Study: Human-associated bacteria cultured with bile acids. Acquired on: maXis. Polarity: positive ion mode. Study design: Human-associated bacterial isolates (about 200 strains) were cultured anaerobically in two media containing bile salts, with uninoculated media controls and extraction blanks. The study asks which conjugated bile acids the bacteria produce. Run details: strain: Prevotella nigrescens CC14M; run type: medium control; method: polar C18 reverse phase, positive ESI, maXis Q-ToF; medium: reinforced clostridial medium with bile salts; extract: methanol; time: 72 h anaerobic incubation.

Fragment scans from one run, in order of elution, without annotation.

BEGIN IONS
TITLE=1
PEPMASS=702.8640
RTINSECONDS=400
90.958 19
158.953 31
200.937 16
226.940 100
316.184 13
362.845 15
362.916 16
430.905 12
430.964 14
667.381 14
END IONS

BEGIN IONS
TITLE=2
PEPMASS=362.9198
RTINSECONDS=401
90.957 100
111.065 9
133.048 18
158.948 25
182.892 9
184.879 10
221.060 9
226.935 11
273.133 9
361.225 15
END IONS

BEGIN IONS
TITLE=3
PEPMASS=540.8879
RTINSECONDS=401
90.957 10
158.955 7
184.874 12
200.941 100
226.868 11
226.946 7
252.864 7
256.253 19
294.860 14
311.286 17
END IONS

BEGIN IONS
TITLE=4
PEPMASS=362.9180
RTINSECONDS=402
90.956 100
108.970 8
130.142 6
158.949 12
194.147 6
226.945 15
303.109 9
305.189 7
325.207 6
361.265 11
END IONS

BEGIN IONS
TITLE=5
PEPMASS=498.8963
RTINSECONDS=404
83.042 11
90.957 83
91.959 11
158.949 100
184.876 12
226.941 77
253.089 13
331.141 11
496.328 25
497.334 32
END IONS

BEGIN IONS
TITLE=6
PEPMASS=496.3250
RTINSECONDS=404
90.956 77
123.064 11
158.951 79
192.059 8
226.940 100
252.865 10
359.144 8
364.297 10
494.350 10
496.325 39
END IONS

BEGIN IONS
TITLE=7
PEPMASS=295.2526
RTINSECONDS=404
90.956 100
97.085 8
141.078 9
157.067 8
158.947 19
177.072 8
236.125 9
281.053 9
293.240 8
295.252 16
END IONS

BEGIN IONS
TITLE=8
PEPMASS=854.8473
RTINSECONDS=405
174.935 12
200.944 16
226.939 22
310.919 77
336.918 23
378.910 100
426.858 12
446.901 32
514.897 22
844.327 11
END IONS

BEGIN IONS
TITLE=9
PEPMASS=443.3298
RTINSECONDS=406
80.925 6
90.958 8
128.939 7
221.089 8
234.217 6
261.122 7
273.199 7
355.199 7
381.293 6
443.331 100
END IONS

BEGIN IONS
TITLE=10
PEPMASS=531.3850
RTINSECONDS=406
90.954 14
158.951 16
180.980 8
226.938 7
283.250 12
284.805 8
383.292 9
409.208 11
529.355 11
531.383 100
END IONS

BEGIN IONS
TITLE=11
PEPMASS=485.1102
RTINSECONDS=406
88.057 19
90.957 19
218.210 14
221.146 12
228.222 18
246.237 14
283.254 16
284.811 15
437.259 40
485.111 100
END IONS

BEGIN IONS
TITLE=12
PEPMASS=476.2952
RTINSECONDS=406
200.940 18
226.873 7
372.255 5
418.209 5
420.230 10
459.368 5
473.343 16
474.278 9
474.336 14
476.293 100
END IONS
